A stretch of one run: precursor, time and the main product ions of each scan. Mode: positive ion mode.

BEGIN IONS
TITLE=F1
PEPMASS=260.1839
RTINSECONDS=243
188.0725 12
186.0931 39
176.0694 11
175.0659 75
172.0784 25
162.0571 20
160.0745 9
159.0715 100
158.0631 10
147.0707 16
END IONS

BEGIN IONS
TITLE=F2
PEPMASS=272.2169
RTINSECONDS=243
270.1876 74
186.0870 12
185.0863 28
184.0780 43
173.0824 10
172.0789 34
168.0792 7
160.0761 7
159.0701 100
158.0609 8
END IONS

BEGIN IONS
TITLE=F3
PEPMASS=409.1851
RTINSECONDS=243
289.0972 54
261.1844 56
219.0331 100
166.0503 66
146.0596 80
105.0699 85
END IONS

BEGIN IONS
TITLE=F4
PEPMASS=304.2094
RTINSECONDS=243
302.1736 25
287.1816 15
286.1794 100
215.0984 14
188.0775 15
186.0600 27
176.0713 15
175.0649 47
159.0700 20
146.0641 20
END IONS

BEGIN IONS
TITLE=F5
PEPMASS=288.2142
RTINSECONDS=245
286.1813 100
198.0934 35
184.0777 29
183.0756 11
175.0649 69
174.0609 10
172.0804 13
162.0598 13
159.0724 46
158.0635 16
END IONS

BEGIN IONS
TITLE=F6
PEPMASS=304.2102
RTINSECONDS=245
302.1706 21
286.1794 100
217.0754 14
214.0903 14
188.0737 22
186.0611 35
176.0795 22
175.0643 36
174.0573 22
159.0701 18
END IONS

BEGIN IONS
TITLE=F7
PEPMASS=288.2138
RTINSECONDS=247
286.1832 100
198.0915 45
186.0818 23
184.0782 30
176.0722 25
175.0658 39
172.0775 25
162.0580 25
159.0703 77
158.0603 21
END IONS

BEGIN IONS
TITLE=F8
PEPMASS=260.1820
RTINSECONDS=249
188.0725 22
186.0595 5
176.0687 14
175.0660 100
147.0697 19
146.0625 10
END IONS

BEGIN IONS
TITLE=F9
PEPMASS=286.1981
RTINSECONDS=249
198.0925 75
188.0719 29
185.0843 23
184.0781 70
175.0634 90
174.0559 24
172.0773 39
162.0569 27
159.0703 100
158.0594 41
END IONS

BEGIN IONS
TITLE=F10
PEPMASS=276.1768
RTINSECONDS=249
274.1844 100
202.0891 8
188.0723 14
176.0713 19
175.0652 89
172.0775 22
159.0691 23
147.0712 11
146.0619 26
131.0746 8
END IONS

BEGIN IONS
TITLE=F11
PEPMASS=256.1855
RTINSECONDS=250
256.1821 12
198.0986 10
188.0703 14
186.0562 71
185.0875 9
184.0761 18
175.0646 100
172.0793 17
159.0715 16
146.0606 11
END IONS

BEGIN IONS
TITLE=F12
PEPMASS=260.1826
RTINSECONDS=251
189.0785 6
188.0741 22
176.0696 15
175.0663 100
147.0707 25
146.0639 12
END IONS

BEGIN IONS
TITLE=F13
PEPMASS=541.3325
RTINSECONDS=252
286.1856 29
285.2089 8
283.1556 10
282.7516 8
282.1507 100
270.1826 9
260.1620 25
256.1715 9
212.0896 9
195.0958 8
END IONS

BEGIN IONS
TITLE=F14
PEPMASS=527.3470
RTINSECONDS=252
357.1864 5
272.1982 33
271.1860 20
270.1877 100
260.1639 31
226.0594 5
99.0410 4
END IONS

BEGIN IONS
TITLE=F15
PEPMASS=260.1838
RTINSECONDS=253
189.0778 4
188.0730 20
176.0700 12
175.0661 100
147.0703 21
146.0629 13
END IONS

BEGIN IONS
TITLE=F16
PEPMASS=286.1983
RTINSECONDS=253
198.0939 100
186.0640 44
184.0770 68
183.0700 30
175.0635 75
172.0770 49
162.0580 35
160.0770 26
159.0703 75
158.0594 33
END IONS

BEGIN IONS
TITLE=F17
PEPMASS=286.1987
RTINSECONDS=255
199.0994 20
198.0930 90
185.0852 38
184.0776 82
183.0691 30
175.0651 42
172.0780 44
162.0586 32
159.0705 100
158.0623 23
END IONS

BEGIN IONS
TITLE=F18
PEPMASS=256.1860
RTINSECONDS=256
188.0735 12
186.0568 91
185.0836 8
184.0774 9
175.0639 43
173.0893 9
172.0790 50
159.0686 100
146.0598 12
130.1642 10
END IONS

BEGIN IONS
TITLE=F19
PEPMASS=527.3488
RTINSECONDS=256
381.2636 9
357.1949 11
286.1783 17
274.1771 12
272.2024 18
271.1921 9
270.1856 100
260.1688 20
259.1901 7
211.1256 9
END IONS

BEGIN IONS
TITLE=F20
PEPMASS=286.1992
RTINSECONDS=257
284.2008 23
226.1273 24
198.0933 100
186.0637 33
184.0779 84
175.0656 52
172.0775 44
162.0565 31
159.0700 81
158.0621 32
END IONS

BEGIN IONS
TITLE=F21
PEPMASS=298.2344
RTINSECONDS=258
256.2025 13
197.0822 12
186.0896 27
184.0789 18
183.0728 14
175.0560 13
173.0883 20
172.0779 46
160.0733 19
159.0694 100
END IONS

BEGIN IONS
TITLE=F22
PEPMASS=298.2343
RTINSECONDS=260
296.3386 18
197.0866 23
183.0750 18
175.0625 14
173.0827 24
172.0777 100
160.0769 13
159.0705 62
158.0621 16
144.0411 27
END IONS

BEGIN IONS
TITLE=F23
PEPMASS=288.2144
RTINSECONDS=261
286.1837 72
198.0943 36
188.0753 15
186.0866 25
184.0768 41
175.0649 58
172.0783 25
162.0566 21
159.0706 100
158.0636 14
END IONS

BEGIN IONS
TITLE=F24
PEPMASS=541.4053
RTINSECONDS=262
273.2066 9
272.2036 73
271.1929 15
270.1877 100
END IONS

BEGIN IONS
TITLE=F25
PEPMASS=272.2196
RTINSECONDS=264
270.1894 100
198.0940 4
186.0917 13
185.0849 36
184.0788 56
173.0833 11
172.0784 45
168.0838 6
160.0747 13
159.0712 94
END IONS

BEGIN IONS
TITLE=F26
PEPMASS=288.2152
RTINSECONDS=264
286.1823 67
198.0928 30
188.0726 20
186.0882 30
184.0769 25
175.0654 36
172.0785 27
162.0578 27
160.0759 13
159.0706 100
END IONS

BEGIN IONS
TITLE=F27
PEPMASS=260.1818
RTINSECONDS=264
258.1518 24
189.0788 8
188.0720 11
187.0585 5
186.0564 24
176.0672 7
175.0639 100
174.0554 5
147.0714 16
146.0634 13
END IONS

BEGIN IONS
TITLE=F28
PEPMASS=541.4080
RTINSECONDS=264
273.2022 14
272.2018 74
271.1927 20
270.1866 100
184.0778 4
END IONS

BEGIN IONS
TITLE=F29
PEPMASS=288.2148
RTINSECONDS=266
286.1817 100
198.0942 36
186.0870 23
184.0776 39
183.0699 16
175.0653 28
172.0777 27
162.0571 25
159.0706 89
158.0612 16
END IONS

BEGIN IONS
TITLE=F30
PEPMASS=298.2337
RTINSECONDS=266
296.1976 13
214.1178 13
198.1006 13
186.0967 13
184.0797 12
183.0712 13
173.0866 15
172.0779 57
160.0764 17
159.0690 100
END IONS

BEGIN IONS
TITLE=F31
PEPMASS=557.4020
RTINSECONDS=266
289.2026 9
288.1970 55
288.0899 6
287.1843 11
286.1826 69
284.2085 8
273.2094 16
272.2035 65
271.1882 27
270.1864 100
END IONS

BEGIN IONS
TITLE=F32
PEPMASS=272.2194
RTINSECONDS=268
270.1890 88
186.0910 15
185.0851 44
184.0789 56
175.0656 15
173.0838 10
172.0784 50
168.0827 10
160.0750 16
159.0713 100
END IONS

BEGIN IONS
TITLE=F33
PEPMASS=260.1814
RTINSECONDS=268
258.1511 7
188.0743 12
187.0588 8
186.0630 18
176.0693 5
175.0644 100
147.0719 19
146.0599 13
END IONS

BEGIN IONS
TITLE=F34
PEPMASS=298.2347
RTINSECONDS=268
296.2083 22
210.0892 17
198.0895 17
186.0914 8
184.0771 20
173.0842 24
172.0770 100
160.0729 17
159.0712 86
117.0590 6
END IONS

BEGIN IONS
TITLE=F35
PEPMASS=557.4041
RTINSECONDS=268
289.1977 6
288.1977 48
287.1871 13
286.1821 100
273.2051 15
272.2001 52
271.1891 18
270.1876 55
240.1388 5
END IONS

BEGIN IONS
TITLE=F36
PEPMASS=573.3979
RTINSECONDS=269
299.2270 4
289.2015 6
288.1957 40
287.1864 15
286.1821 100
272.1993 6
END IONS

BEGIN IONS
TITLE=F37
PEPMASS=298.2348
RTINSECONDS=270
296.2005 25
210.0886 13
186.0944 11
185.0863 17
184.0791 13
173.0848 24
172.0785 72
160.0723 26
159.0701 100
158.0609 12
END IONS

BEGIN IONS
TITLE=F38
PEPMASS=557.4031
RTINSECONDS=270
288.1977 52
287.1910 7
286.1812 72
285.1979 8
284.2026 17
273.2089 10
272.2022 71
271.1890 31
270.1870 100
185.0878 7
END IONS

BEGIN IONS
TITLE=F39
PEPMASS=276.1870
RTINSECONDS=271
274.1873 100
273.2087 26
188.0745 13
176.0666 5
175.0652 48
173.0852 5
160.0735 9
159.0707 8
147.0705 8
146.0612 6
END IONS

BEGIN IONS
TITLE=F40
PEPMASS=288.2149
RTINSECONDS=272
286.1847 37
188.0724 27
186.0865 28
176.0689 15
175.0652 100
172.0794 21
162.0570 24
159.0708 88
147.0712 18
146.0640 10
END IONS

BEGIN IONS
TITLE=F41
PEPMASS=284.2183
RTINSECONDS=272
199.1027 11
198.0943 29
188.0773 15
186.0632 36
185.0825 12
184.0772 23
175.0671 26
172.0818 32
160.0748 19
159.0698 100
END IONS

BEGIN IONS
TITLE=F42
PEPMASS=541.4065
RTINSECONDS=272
273.2055 11
272.2037 100
271.1899 19
270.1879 98
END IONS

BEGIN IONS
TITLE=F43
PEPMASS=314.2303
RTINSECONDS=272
296.1922 48
230.1026 28
216.1001 29
188.0703 38
184.0777 45
175.0652 56
172.0793 54
162.0599 48
159.0687 100
158.0613 48
END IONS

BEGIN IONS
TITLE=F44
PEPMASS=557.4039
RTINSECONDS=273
289.1993 8
288.1977 46
286.1782 7
284.1972 10
273.2029 16
272.2028 100
271.1923 8
270.1882 53
END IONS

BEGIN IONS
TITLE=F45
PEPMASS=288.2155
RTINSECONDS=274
286.1841 25
188.0738 16
186.0902 30
176.0688 8
175.0645 50
172.0781 20
162.0581 26
159.0703 100
158.0613 9
147.0708 7
END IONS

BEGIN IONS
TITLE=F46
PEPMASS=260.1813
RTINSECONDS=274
258.1483 16
202.1149 4
188.0787 8
186.0583 9
176.0688 14
175.0662 100
147.0706 26
146.0616 11
END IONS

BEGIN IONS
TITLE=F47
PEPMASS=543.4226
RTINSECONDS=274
288.2019 6
274.1936 5
273.2076 26
272.2028 100
271.1964 5
270.1905 38
END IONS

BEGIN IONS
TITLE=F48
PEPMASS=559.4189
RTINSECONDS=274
289.2012 14
288.1994 79
273.2076 10
272.2021 100
271.1852 6
270.1873 28
END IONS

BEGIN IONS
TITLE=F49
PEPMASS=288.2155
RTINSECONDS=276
286.1858 13
188.0737 12
186.0910 26
176.0704 8
175.0660 45
172.0795 18
162.0573 21
160.0741 7
159.0710 100
158.0632 8
END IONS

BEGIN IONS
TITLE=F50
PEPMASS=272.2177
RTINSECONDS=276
270.1866 83
198.0940 6
186.0686 22
185.0852 29
184.0783 53
175.0655 23
173.0842 13
172.0788 72
160.0750 10
159.0711 100
END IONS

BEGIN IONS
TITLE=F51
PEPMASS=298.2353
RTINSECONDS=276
296.2024 17
198.0931 8
186.0924 6
184.0789 6
183.0689 6
173.0838 21
172.0786 82
160.0755 15
159.0701 100
158.0609 7
END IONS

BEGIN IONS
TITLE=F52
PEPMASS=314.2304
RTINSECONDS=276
212.1101 18
198.0919 19
188.0761 26
185.0840 19
184.0769 45
175.0651 36
174.0556 24
172.0769 54
159.0707 100
158.0648 16
END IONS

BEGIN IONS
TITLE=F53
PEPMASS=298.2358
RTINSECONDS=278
296.2025 14
210.0917 7
198.0950 5
186.0912 8
185.0844 5
184.0786 8
173.0840 23
172.0780 91
160.0748 15
159.0709 100
END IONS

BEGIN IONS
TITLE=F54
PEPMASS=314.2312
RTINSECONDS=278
296.2043 16
216.1043 17
198.0914 23
186.0935 16
184.0751 29
176.0699 16
175.0670 27
172.0785 66
159.0697 100
158.0637 22
END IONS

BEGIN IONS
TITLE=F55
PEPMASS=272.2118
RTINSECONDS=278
270.1884 59
187.0632 11
186.0647 24
185.0824 21
184.0740 32
175.0643 36
172.0778 35
160.0744 14
159.0701 100
146.0611 14
END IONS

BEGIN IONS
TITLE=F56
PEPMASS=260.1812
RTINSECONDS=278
258.1559 17
255.1732 9
188.0753 39
186.0529 26
176.0706 12
175.0643 100
147.0702 38
146.0658 19
133.0490 6
118.0613 6
END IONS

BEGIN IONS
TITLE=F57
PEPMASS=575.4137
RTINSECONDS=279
289.2039 22
288.1969 100
286.1850 11
END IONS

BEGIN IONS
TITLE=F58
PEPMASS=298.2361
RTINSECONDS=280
296.2047 22
211.1000 5
198.0946 9
186.0937 11
185.0891 5
184.0796 7
173.0851 14
172.0800 63
160.0772 18
159.0713 100
END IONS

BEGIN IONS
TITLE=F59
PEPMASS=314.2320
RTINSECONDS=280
296.2058 14
188.0762 27
184.0794 30
175.0660 21
173.0828 19
172.0786 53
162.0593 29
160.0775 23
159.0714 100
158.0611 25
END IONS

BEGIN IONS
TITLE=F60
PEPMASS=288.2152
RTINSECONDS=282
286.1865 40
189.0784 8
188.0735 28
187.0610 7
186.0578 39
176.0717 12
175.0664 100
159.0709 6
147.0706 13
146.0633 10
END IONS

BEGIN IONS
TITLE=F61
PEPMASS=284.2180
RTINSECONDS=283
202.0890 9
201.0805 6
200.0756 9
188.0729 18
186.0591 100
184.0793 13
175.0658 39
174.0573 9
159.0698 6
146.0623 11
END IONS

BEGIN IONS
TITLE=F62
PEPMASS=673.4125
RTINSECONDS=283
527.3154 100
503.2504 58
382.2686 39
381.2673 46
367.2799 22
357.1807 18
334.1186 18
315.1056 94
211.1279 16
169.0506 18
END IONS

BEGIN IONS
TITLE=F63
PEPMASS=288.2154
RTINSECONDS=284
286.1845 53
202.0898 7
189.0783 7
188.0726 30
187.0608 7
186.0584 53
176.0689 12
175.0670 100
147.0693 13
146.0633 11
END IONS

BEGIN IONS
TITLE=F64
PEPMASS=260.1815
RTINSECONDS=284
188.0727 24
187.0660 9
186.0555 29
177.0762 12
176.0727 20
175.0648 100
147.0733 34
146.0544 9
130.0698 16
117.0593 9
END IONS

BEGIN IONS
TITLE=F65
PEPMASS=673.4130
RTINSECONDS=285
527.3179 19
503.2505 35
493.4233 10
477.2479 12
469.2474 11
382.2617 24
381.2640 100
357.1916 10
315.1116 42
211.1312 20
END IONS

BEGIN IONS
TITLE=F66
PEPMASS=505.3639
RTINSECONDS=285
314.1992 5
172.1421 11
171.1408 41
168.0111 5
154.1303 9
153.1289 100
135.1221 17
111.1233 6
97.0642 6
93.0702 6
END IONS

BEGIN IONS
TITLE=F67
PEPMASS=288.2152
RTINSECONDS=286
286.1854 20
189.0792 7
188.0735 26
186.0577 17
176.0695 12
175.0660 100
147.0710 12
146.0631 8
END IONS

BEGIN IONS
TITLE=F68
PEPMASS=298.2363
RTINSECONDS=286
296.2039 13
199.1005 4
198.0934 7
186.0929 7
185.0856 4
184.0778 9
173.0848 19
172.0785 98
160.0756 18
159.0709 100
END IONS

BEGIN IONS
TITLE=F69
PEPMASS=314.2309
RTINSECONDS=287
212.1103 20
198.0950 19
188.0732 30
184.0797 46
183.0713 19
175.0652 62
172.0797 51
160.0754 26
159.0713 100
158.0648 24
END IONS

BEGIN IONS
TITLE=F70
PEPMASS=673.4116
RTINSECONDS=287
528.3150 27
527.3208 33
503.2393 24
382.2638 17
381.2625 82
357.1989 11
333.1200 14
315.1066 100
288.1993 10
211.1326 21
END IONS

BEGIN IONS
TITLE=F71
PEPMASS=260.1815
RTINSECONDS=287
258.1531 12
188.0723 16
186.0576 12
176.0692 22
175.0660 100
154.0702 7
147.0709 28
146.0574 8
133.0526 8
81.0700 7
END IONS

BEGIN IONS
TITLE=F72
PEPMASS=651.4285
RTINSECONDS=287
239.0940 9
189.1483 13
172.1454 11
171.1406 100
171.0680 8
154.1354 10
153.1301 92
147.0697 11
136.1250 7
135.1198 18
END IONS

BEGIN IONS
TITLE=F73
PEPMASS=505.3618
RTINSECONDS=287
288.1945 10
189.1550 9
175.0817 11
171.1408 41
154.1356 14
153.1301 100
135.1190 28
111.1235 10
107.0892 15
97.0677 11
END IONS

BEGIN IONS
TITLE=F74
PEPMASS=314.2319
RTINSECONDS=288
198.0921 20
188.0728 23
186.0926 14
184.0791 14
175.0649 45
172.0790 50
162.0563 19
160.0742 15
159.0708 100
158.0629 17
END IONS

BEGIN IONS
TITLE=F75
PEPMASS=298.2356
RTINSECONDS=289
296.2029 54
210.0943 14
198.0949 8
185.0803 8
184.0780 19
175.0625 8
173.0838 16
172.0779 69
160.0752 17
159.0698 100
END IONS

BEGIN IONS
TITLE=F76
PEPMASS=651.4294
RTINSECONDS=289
293.1340 5
257.1038 7
239.0939 7
189.1494 7
172.1402 8
171.1401 74
154.1327 5
153.1300 100
153.0564 6
135.1183 16
END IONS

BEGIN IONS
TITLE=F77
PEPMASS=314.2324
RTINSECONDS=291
198.0923 27
188.0723 19
186.0902 16
184.0786 18
175.0655 57
172.0781 64
162.0555 22
160.0752 18
159.0705 100
158.0623 26
END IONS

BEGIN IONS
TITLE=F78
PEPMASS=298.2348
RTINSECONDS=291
296.2020 59
210.0927 21
198.0925 15
185.0857 22
184.0762 48
183.0713 16
173.0836 32
172.0771 75
160.0728 14
159.0695 100
END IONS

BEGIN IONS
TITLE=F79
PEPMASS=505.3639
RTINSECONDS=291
263.0623 5
181.1802 6
172.1443 8
171.1395 30
154.1329 10
153.1278 100
136.1207 4
135.1202 25
111.0875 6
108.0870 6
END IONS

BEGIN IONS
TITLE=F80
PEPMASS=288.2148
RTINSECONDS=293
286.1841 85
201.0809 9
188.0721 29
187.0608 16
186.0582 100
176.0691 11
175.0661 74
174.0577 7
147.0687 13
146.0627 12
END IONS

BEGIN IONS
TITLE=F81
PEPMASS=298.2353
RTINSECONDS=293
296.2001 21
210.0929 9
186.0930 19
185.0856 28
184.0763 58
173.0838 10
172.0792 40
168.0833 16
160.0753 9
159.0714 100
END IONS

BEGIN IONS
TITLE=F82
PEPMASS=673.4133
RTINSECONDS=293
527.3135 36
504.2465 13
503.2454 40
383.2610 17
382.2692 37
381.2605 100
333.1131 18
316.1074 20
315.1079 80
211.1375 16
END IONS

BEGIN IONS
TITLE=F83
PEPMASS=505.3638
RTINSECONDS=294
181.1546 9
172.1419 14
171.1414 57
153.1290 100
149.1259 10
135.1190 32
111.1207 14
97.0637 23
95.0880 9
81.0754 9
END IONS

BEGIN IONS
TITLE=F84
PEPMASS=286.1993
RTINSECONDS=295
202.0887 6
201.0818 4
200.0743 6
189.0792 5
188.0734 18
187.0611 8
186.0590 100
175.0661 42
147.0702 4
146.0637 8
END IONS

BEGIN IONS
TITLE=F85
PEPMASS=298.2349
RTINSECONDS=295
296.2008 22
210.0928 19
186.0892 34
185.0853 87
184.0777 91
173.0874 14
172.0794 78
168.0868 13
160.0774 19
159.0710 100
END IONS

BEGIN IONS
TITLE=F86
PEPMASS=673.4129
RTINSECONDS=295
527.3222 34
503.2511 24
382.2633 32
381.2623 95
333.1243 11
316.1169 25
315.1068 100
286.1760 21
211.1313 13
173.0130 11
END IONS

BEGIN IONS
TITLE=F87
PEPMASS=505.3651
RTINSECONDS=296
171.1401 26
154.1334 10
153.1290 100
135.1193 13
95.0839 7
END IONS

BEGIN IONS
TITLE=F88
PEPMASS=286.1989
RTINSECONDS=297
202.0888 5
200.0734 10
189.0797 5
188.0724 17
187.0616 12
186.0583 100
175.0654 42
174.0576 7
147.0696 6
146.0620 12
END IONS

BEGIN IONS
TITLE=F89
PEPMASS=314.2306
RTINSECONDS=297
312.2324 40
198.0895 26
188.0733 55
186.0632 19
176.0690 18
175.0660 100
174.0579 27
172.0807 18
159.0691 52
146.0646 26
END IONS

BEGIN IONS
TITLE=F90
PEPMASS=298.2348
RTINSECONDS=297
296.2054 26
210.0950 10
198.0941 15
186.0938 22
185.0877 62
184.0789 89
172.0784 55
168.0823 10
160.0774 14
159.0725 100
END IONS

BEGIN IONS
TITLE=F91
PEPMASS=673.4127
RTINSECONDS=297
527.3205 25
503.2484 24
391.1569 12
382.2682 18
381.2636 100
357.1921 14
333.1172 8
315.1052 93
286.1882 8
211.1328 29
END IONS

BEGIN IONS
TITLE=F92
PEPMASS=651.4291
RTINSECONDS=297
293.1266 5
257.1060 5
239.0938 14
189.1505 9
172.1427 6
171.1414 85
154.1327 10
153.1303 100
135.1193 18
85.0310 7
END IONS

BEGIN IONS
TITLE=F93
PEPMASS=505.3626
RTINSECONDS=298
226.1561 7
189.1474 8
171.1396 43
154.1312 7
153.1306 100
135.1188 42
111.1195 10
107.0857 13
93.0703 7
83.0851 14
END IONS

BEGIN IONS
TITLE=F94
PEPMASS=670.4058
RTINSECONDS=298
670.4085 16
527.3159 34
503.2502 20
381.2627 98
315.1060 100
286.1826 16
211.1371 22
201.0798 27
171.1386 41
135.1192 26
END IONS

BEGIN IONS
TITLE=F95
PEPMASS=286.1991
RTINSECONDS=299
202.0895 8
201.0779 5
200.0714 9
188.0745 22
187.0625 8
186.0588 100
176.0685 5
175.0650 49
174.0575 7
146.0634 9
END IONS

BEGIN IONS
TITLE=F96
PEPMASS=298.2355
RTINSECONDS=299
296.2030 5
198.0955 8
186.0898 14
185.0853 43
184.0788 76
173.0845 12
172.0779 50
168.0846 11
160.0765 6
159.0708 100
END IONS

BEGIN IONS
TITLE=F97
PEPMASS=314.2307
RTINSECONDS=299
312.2302 45
198.0952 21
188.0760 44
184.0780 24
175.0656 100
174.0604 19
172.0783 15
160.0791 15
159.0718 64
146.0623 25
END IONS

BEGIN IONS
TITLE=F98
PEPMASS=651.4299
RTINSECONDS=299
293.1288 5
275.1149 5
239.0984 15
213.0769 5
172.1468 5
171.1416 84
171.0737 6
154.1321 7
153.1302 100
135.1187 20
END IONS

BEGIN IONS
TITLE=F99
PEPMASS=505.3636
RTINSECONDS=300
275.1181 5
173.1475 8
171.1400 23
154.1399 7
153.1305 100
135.1210 22
111.1173 12
97.0597 9
93.0747 5
79.0569 8
END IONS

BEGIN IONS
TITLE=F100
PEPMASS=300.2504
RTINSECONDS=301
298.2192 100
186.0901 7
185.0847 22
184.0781 28
173.0816 6
172.0777 28
160.0734 5
159.0705 47
END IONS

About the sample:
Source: Pseudomonas aeruginosa
MS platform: microTOF LC
This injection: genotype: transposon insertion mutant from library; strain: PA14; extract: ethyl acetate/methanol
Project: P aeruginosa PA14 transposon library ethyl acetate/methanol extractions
